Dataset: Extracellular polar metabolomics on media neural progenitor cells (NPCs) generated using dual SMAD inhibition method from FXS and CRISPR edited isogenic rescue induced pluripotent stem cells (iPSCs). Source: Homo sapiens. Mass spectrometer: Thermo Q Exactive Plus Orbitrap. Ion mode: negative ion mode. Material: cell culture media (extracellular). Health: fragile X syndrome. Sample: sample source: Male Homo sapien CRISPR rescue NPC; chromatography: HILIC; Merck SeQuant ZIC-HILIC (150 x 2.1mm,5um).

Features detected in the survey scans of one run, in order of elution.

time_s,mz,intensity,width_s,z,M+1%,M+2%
456,86.939,2.1e5,24,-,-,-
456,171.077,1.6e5,30,-,-,-
456,199.018,1.6e5,14,-,-,-
456,103.002,1.5e5,20,-,-,-
456,270.899,1.4e5,15,-,-,-
456,345.080,1.0e5,11,-,-,-
456,438.985,1.0e5,6,-,-,-
456,156.042,1.0e5,7,-,-,-
456,152.034,8.7e4,21,-,-,-
456,166.017,8.7e4,6,-,-,-
456,150.886,7.8e4,6,-,-,-
456,172.035,7.2e4,6,-,-,-
456,165.018,6.4e4,6,-,-,-
456,409.898,6.2e4,13,-,-,-
458,71.012,7.8e5,6,-,-,-
458,73.028,6.3e5,6,-,-,-
458,318.010,3.0e5,7,-,-,-
458,282.034,2.5e5,6,-,-,-
458,162.893,1.2e5,20,-,-,-
458,134.016,9.5e4,6,-,-,-
458,464.861,7.2e4,10,1,20,-
459,134.864,4.5e5,29,-,-,-
459,116.906,3.7e5,20,-,-,-
459,94.003,2.0e5,6,-,-,-
459,215.018,1.9e5,9,-,-,-
459,146.045,1.7e5,20,-,-,-
459,131.044,1.5e5,27,-,-,-
459,120.900,1.4e5,20,-,-,-
459,160.896,1.3e5,20,-,-,-
459,179.034,1.2e5,19,-,-,-
461,369.121,4.3e5,10,1,16,4
461,118.903,3.3e5,24,-,-,-
461,164.835,2.6e5,7,-,-,-
461,136.862,2.4e5,29,-,-,-
461,169.833,2.3e5,9,-,-,-
461,217.018,2.1e5,19,-,-,-
461,258.982,1.6e5,6,-,-,-
461,167.836,1.6e5,6,-,-,-
461,193.072,1.5e5,17,-,-,-
461,120.019,1.4e5,19,-,-,-
461,201.801,1.3e5,11,-,-,-
461,260.980,1.1e5,9,-,-,-
461,368.124,1.1e5,10,-,-,-
461,135.019,9.7e4,10,-,-,-
461,213.017,9.5e4,7,-,-,-
461,140.045,7.7e4,6,-,-,-
461,137.046,7.4e4,11,-,-,-
462,189.077,5.7e5,14,-,-,-
462,160.051,4.2e5,10,-,-,-
462,201.077,3.3e5,11,-,-,-
462,213.089,3.3e5,19,-,-,-
462,133.040,3.2e5,17,-,-,-
462,225.089,3.1e5,6,-,-,-
462,183.067,2.7e5,10,-,-,-
462,174.066,2.3e5,11,-,-,-
462,161.082,2.3e5,9,-,-,-
462,147.030,2.0e5,16,-,-,-
462,230.105,1.9e5,4,-,-,-
462,243.100,1.8e5,5,-,-,-
462,185.082,1.8e5,17,-,-,-
462,119.060,1.7e5,14,-,-,-
462,94.976,1.7e5,6,-,-,-
462,191.093,1.7e5,9,-,-,-
462,240.089,1.5e5,3,-,-,-
462,148.062,1.5e5,13,-,-,-
462,213.077,1.3e5,11,-,-,-
462,188.093,1.2e5,9,-,-,-
462,149.035,1.2e5,10,-,-,-
462,135.066,1.2e5,9,-,-,-
462,170.832,1.1e5,11,-,-,-
462,257.116,1.1e5,5,-,-,-
462,251.105,1.1e5,9,-,-,-
462,269.116,9.7e4,11,-,-,-
462,240.100,9.4e4,4,-,-,-
462,226.084,8.5e4,4,-,-,-
462,231.088,8.2e4,7,-,-,-
462,193.815,7.9e4,6,-,-,-
462,285.111,7.8e4,4,-,-,-
462,273.111,7.6e4,4,-,-,-
462,226.109,7.3e4,10,-,-,-
462,259.095,7.0e4,4,-,-,-
462,280.132,6.9e4,4,-,-,-
462,250.085,6.8e4,4,-,-,-
462,220.083,6.7e4,6,-,-,-
462,271.131,6.0e4,4,-,-,-
462,244.120,6.0e4,4,-,-,-
462,280.096,5.8e4,4,-,-,-
462,221.067,5.8e4,4,-,-,-
463,294.013,1.9e5,5,1,23,-
463,138.019,1.3e5,47,-,-,-
463,251.024,1.2e5,7,-,-,-
463,157.030,9.6e4,9,-,-,-
463,118.003,9.3e4,9,-,-,-
463,79.956,8.9e4,9,-,-,-
463,103.998,6.7e4,7,-,-,-
463,264.781,6.4e4,3,-,-,-
463,247.022,6.3e4,6,-,-,-
465,255.822,6.0e5,4,-,-,-
465,257.819,5.5e5,5,-,-,-
465,215.024,4.3e5,20,-,-,-
465,217.021,1.8e5,13,-,-,-
465,259.816,1.6e5,5,-,-,-
465,137.023,1.3e5,147,-,-,-
465,167.034,9.4e4,10,-,-,-
465,256.989,6.7e4,11,-,-,-
465,281.116,6.2e4,10,-,-,-
465,253.827,6.0e4,3,-,-,-
465,253.021,5.8e4,6,-,-,-
465,275.000,3.5e5,11,1,4,-
466,257.033,1.5e5,11,-,-,-
466,171.102,1.4e5,13,-,-,-
466,233.043,1.3e5,17,-,-,-
466,221.842,8.2e4,6,-,-,-
466,305.918,7.1e4,6,-,-,-
466,143.047,6.7e4,6,-,-,-
466,341.895,6.1e4,6,-,-,-
467,239.023,3.0e5,30,1,19,-
467,383.078,6.7e4,16,-,-,-
467,339.898,6.7e4,6,-,-,-
468,95.012,6.1e5,10,-,-,-
468,141.018,4.4e5,7,-,-,-
468,212.020,2.1e5,11,-,-,-
468,276.997,1.3e5,13,-,-,-
468,115.028,7.8e4,6,-,-,-
468,256.120,5.9e4,4,-,-,-
468,303.921,8.6e4,7,-,-,-
469,97.028,6.8e5,13,-,-,-
469,382.075,3.6e5,11,-,-,-
469,94.992,2.1e5,7,-,-,-
469,214.932,1.2e5,9,-,-,-
469,212.074,1.2e5,20,-,-,-
469,214.018,9.6e4,7,-,-,-
469,373.128,7.4e4,10,-,-,-
469,120.037,7.1e4,9,-,-,-
469,217.040,7.0e4,11,-,-,-
471,93.044,6.4e5,6,-,-,-
471,72.992,4.7e5,14,-,-,-
471,72.008,2.4e5,16,-,-,-
471,171.138,1.3e5,26,-,-,-
471,200.041,1.1e5,10,-,-,-
471,300.119,1.0e5,13,-,-,-
471,161.082,9.4e4,6,-,-,-
471,191.056,8.4e4,6,-,-,-
471,207.051,8.0e4,7,-,-,-
471,135.067,7.7e4,6,-,-,-
471,268.095,7.4e4,4,-,-,-
471,200.053,7.4e4,6,-,-,-
471,370.987,7.3e4,16,-,-,-
471,152.071,6.7e4,9,-,-,-
471,325.053,6.4e4,7,-,-,-
471,306.100,9.2e4,10,-,-,-
472,96.976,7.9e5,9,-,-,-
472,331.114,4.7e5,9,1,17,-
472,160.060,3.5e5,21,-,-,-
472,295.103,1.1e5,9,-,-,-
472,172.970,8.8e4,13,-,-,-
472,94.950,8.4e4,11,-,-,-
472,161.037,7.4e4,6,-,-,-
472,292.016,7.3e4,7,-,-,-
472,296.010,6.1e4,3,-,-,-
472,227.992,6.1e4,20,-,-,-
473,176.043,4.0e5,11,-,-,-
473,280.104,1.8e5,16,-,-,-
473,86.031,1.6e5,27,-,-,-
473,165.018,1.5e5,14,-,-,-
473,123.901,1.5e5,13,-,-,-
473,139.039,1.0e5,7,-,-,-
473,394.092,9.9e4,17,-,-,-
473,328.028,7.9e4,9,-,-,-
475,110.071,5.5e5,14,-,-,-
475,155.058,5.1e5,14,-,-,-
475,159.029,3.8e5,38,-,-,-
475,376.082,1.4e5,14,-,-,-
475,262.093,9.0e4,20,-,-,-
475,131.090,8.3e4,9,-,-,-
476,91.029,7.9e5,16,-,-,-
476,129.018,7.8e5,51,-,-,-
476,89.013,2.3e5,7,-,-,-
476,135.970,1.9e5,26,-,-,-
476,241.084,1.8e5,7,-,-,-
476,94.976,1.8e5,13,-,-,-
476,162.077,1.6e5,16,-,-,-
476,199.062,1.5e5,10,-,-,-
476,173.957,1.3e5,14,-,-,-
476,246.099,1.1e5,18,-,-,-
476,149.035,9.9e4,9,-,-,-
476,231.088,6.6e4,14,-,-,-
476,263.105,6.0e4,6,-,-,-
476,296.126,5.9e4,4,-,-,-
477,236.052,6.7e4,14,1,23,-
477,239.035,6.4e4,28,-,-,-
478,175.062,4.9e5,9,-,-,-
478,172.062,4.5e5,7,-,-,-
478,216.088,4.4e5,34,-,-,-
478,198.078,4.3e5,9,-,-,-
478,202.073,4.3e5,9,-,-,-
478,196.072,4.2e5,16,-,-,-
478,173.046,4.1e5,31,-,-,-
478,169.097,4.0e5,18,-,-,-
478,160.051,3.9e5,9,-,-,-
478,187.062,3.9e5,13,-,-,-
478,144.056,3.8e5,11,-,-,-
478,210.078,3.4e5,6,-,-,-
478,177.077,3.3e5,7,-,-,-
478,213.089,3.2e5,6,-,-,-
478,190.072,3.1e5,17,-,-,-
478,184.062,3.0e5,16,-,-,-
478,146.035,3.0e5,7,-,-,-
478,146.071,2.9e5,7,-,-,-
478,119.024,2.7e5,11,-,-,-
478,214.073,2.7e5,7,-,-,-
478,154.055,2.7e5,6,-,-,-
478,108.055,2.7e5,13,-,-,-
478,265.148,2.5e5,27,-,-,-
478,183.067,2.2e5,7,-,-,-
478,196.062,2.2e5,9,-,-,-
478,200.093,2.0e5,7,-,-,-
478,156.056,2.0e5,7,-,-,-
478,203.093,2.0e5,6,-,-,-
478,243.100,1.8e5,9,-,-,-
478,205.072,1.8e5,11,-,-,-
478,169.051,1.8e5,7,-,-,-
478,177.040,1.8e5,24,-,-,-
478,164.082,1.6e5,13,-,-,-
478,227.104,1.6e5,7,-,-,-
478,203.056,1.6e5,26,-,-,-
478,190.061,1.5e5,9,-,-,-
478,226.072,1.5e5,17,-,-,-
478,182.056,1.4e5,11,-,-,-
478,158.035,1.4e5,6,-,-,-
478,213.078,1.3e5,6,-,-,-
478,251.105,1.2e5,13,-,-,-
478,463.094,1.2e5,13,-,-,-
478,244.083,1.2e5,20,-,-,-
478,142.040,1.2e5,6,-,-,-
478,229.072,1.2e5,4,-,-,-
478,238.084,1.1e5,10,-,-,-
478,221.067,1.0e5,4,-,-,-
478,365.052,9.9e4,13,-,-,-
478,316.115,9.7e4,23,-,-,-
478,162.030,9.6e4,6,-,-,-
478,264.100,9.5e4,6,-,-,-
478,226.083,9.5e4,14,-,-,-
478,239.069,8.8e4,4,-,-,-
478,227.068,8.6e4,4,-,-,-
478,127.002,8.5e4,7,-,-,-
478,294.111,7.9e4,6,-,-,-
478,294.179,7.6e4,18,-,-,-
478,280.095,7.2e4,16,-,-,-
478,154.073,7.2e4,9,-,-,-
478,152.082,6.4e4,6,-,-,-
478,308.127,6.1e4,4,-,-,-
478,256.095,6.1e4,14,-,-,-
478,372.151,6.0e4,11,-,-,-
478,221.104,6.0e4,6,-,-,-
478,253.120,5.9e4,4,-,-,-
479,72.992,7.2e5,9,-,-,-
479,81.044,6.7e5,18,-,-,-
479,137.035,6.6e5,16,-,-,-
479,150.066,6.1e5,9,-,-,-
479,127.050,5.7e5,6,-,-,-
479,82.040,5.2e5,7,-,-,-
479,110.035,4.6e5,6,-,-,-
479,108.019,4.4e5,6,-,-,-
479,94.028,3.2e5,104,-,-,-
479,138.066,2.4e5,6,-,-,-
479,123.019,2.0e5,7,-,-,-
479,134.071,1.9e5,6,-,-,-
479,139.050,1.9e5,18,-,-,-
479,242.052,1.9e5,16,-,-,-
479,96.008,1.8e5,16,-,-,-
479,96.055,1.7e5,9,-,-,-
479,180.033,1.6e5,13,-,-,-
479,176.057,1.5e5,9,-,-,-
479,298.990,1.4e5,13,-,-,-
479,180.041,1.4e5,16,-,-,-
479,268.104,1.3e5,9,-,-,-
479,178.061,1.3e5,11,-,-,-
479,307.084,1.2e5,14,-,-,-
479,130.035,1.1e5,10,-,-,-
479,154.051,1.0e5,7,-,-,-
479,280.979,9.5e4,14,-,-,-
479,154.122,9.1e4,10,-,-,-
481,99.007,5.0e5,43,-,-,-
481,148.990,4.1e5,21,-,-,-
481,84.008,2.7e5,65,-,-,-
481,221.012,2.6e5,30,-,-,-
481,178.071,1.9e5,20,-,-,-
481,282.033,1.6e5,13,-,-,-
481,220.101,1.5e5,11,-,-,-
481,349.162,1.4e5,12,1,15,-
481,79.956,1.4e5,7,-,-,-
481,153.030,1.3e5,20,-,-,-
481,110.043,1.3e5,11,-,-,-
481,188.093,1.1e5,9,-,-,-
481,339.087,8.8e4,10,-,-,-
481,227.093,8.3e4,7,-,-,-
481,265.019,5.8e4,14,-,-,-
481,384.069,9.1e4,19,-,-,-
482,283.030,5.9e5,15,-,-,-
482,129.031,5.5e5,24,-,-,-
482,116.927,1.7e5,21,-,-,-
482,269.088,1.6e5,11,-,-,-
482,94.975,1.5e5,13,-,-,-
482,141.003,1.2e5,7,-,-,-
482,412.103,8.8e4,17,-,-,-
482,419.086,6.0e4,7,-,-,-
482,266.151,5.8e4,16,-,-,-
483,383.065,6.6e5,13,-,-,-
483,149.045,5.6e5,27,-,-,-
483,141.018,5.4e5,20,-,-,-
483,546.173,5.2e5,13,-,-,-
483,106.980,4.5e5,28,-,-,-
483,118.979,4.5e5,21,-,-,-
483,490.978,3.6e5,15,1,20,11
483,297.153,3.5e5,20,-,-,-
483,225.061,2.3e5,16,-,-,-
483,417.155,2.2e5,18,-,-,-
483,120.995,1.9e5,27,-,-,-
483,243.062,1.9e5,41,-,-,-
483,84.044,1.9e5,6,-,-,-
483,166.017,1.8e5,17,-,-,-
483,151.039,1.6e5,41,-,-,-
483,146.024,9.0e4,6,-,-,-
483,262.083,8.8e4,16,-,-,-
483,394.990,6.6e4,13,-,-,-
483,252.088,6.2e4,7,-,-,-
484,325.184,7.6e5,18,1,22,-
484,445.083,6.8e5,14,1,18,3
484,322.114,3.7e5,8,1,8,-
484,563.128,1.3e5,11,1,24,-
484,427.072,8.0e4,14,-,-,-
485,361.007,7.5e5,20,1,13,6
485,180.059,4.3e5,21,-,-,-
485,145.116,3.0e5,6,-,-,-
485,417.188,1.8e5,20,1,34,-
485,444.086,1.7e5,13,-,-,-
485,312.172,1.7e5,17,1,13,-
485,402.078,1.5e5,13,-,-,-
485,140.071,1.5e5,30,-,-,-
485,81.033,1.5e5,26,-,-,-
485,135.011,1.4e5,31,-,-,-
485,95.975,1.4e5,8,-,-,-
485,239.064,1.3e5,7,-,-,-
485,335.095,1.2e5,7,-,-,-
485,248.080,9.4e4,17,-,-,-
485,238.108,9.0e4,97,-,-,-
485,157.086,7.6e4,6,-,-,-
485,197.092,7.5e4,6,-,-,-
485,298.106,7.0e4,18,-,-,-
485,505.248,6.3e4,4,-,-,-
486,72.016,3.8e5,21,-,-,-
486,145.004,3.8e5,6,-,-,-
486,339.200,3.4e5,17,1,20,6
486,99.044,3.0e5,44,-,-,-
486,144.037,2.3e5,28,-,-,-
486,94.992,2.2e5,14,-,-,-
486,163.049,1.6e5,31,-,-,-
486,137.939,1.1e5,28,-,-,-
486,205.051,9.2e4,8,-,-,-
486,95.009,8.9e4,11,-,-,-
486,298.156,6.7e4,20,-,-,-
486,385.092,6.3e5,9,-,-,-
486,385.115,1.1e5,16,-,-,-
486,514.284,1.0e5,14,1,34,-
488,403.103,6.4e5,9,-,-,-
488,170.045,5.6e5,27,-,-,-
488,135.049,5.3e5,57,-,-,-
488,77.968,5.1e5,195,-,-,-
488,144.029,3.6e5,16,-,-,-
488,281.027,3.5e5,11,-,-,-
488,145.047,2.9e5,10,-,-,-
488,94.976,2.5e5,7,-,-,-
488,360.011,2.2e5,17,-,-,-
488,257.033,1.1e5,7,-,-,-
488,127.003,1.0e5,7,-,-,-
488,482.168,9.1e4,16,-,-,-
488,227.052,8.3e4,10,-,-,-
488,285.110,7.0e4,8,-,-,-
488,454.139,6.9e4,4,-,-,-
488,555.155,1.4e5,10,1,23,-
489,145.042,7.2e5,6,-,-,-
489,145.074,6.8e5,11,-,-,-
489,74.023,6.5e5,6,-,-,-
489,145.118,5.5e5,10,-,-,-
489,126.018,4.8e5,11,-,-,-
489,78.965,4.5e5,112,-,-,-
489,102.026,3.3e5,30,-,-,-
489,97.039,3.1e5,33,-,-,-
489,308.099,2.6e5,13,-,-,-
489,353.090,2.4e5,13,-,-,-
489,166.043,1.8e5,23,-,-,-
489,97.180,1.5e5,13,-,-,-
489,323.079,1.4e5,17,-,-,-
489,238.127,1.3e5,28,-,-,-
489,386.095,1.1e5,10,-,-,-
489,267.066,1.0e5,32,-,-,-
489,141.066,1.0e5,6,-,-,-
489,278.981,1.0e5,31,-,-,-
489,329.078,9.9e4,18,-,-,-
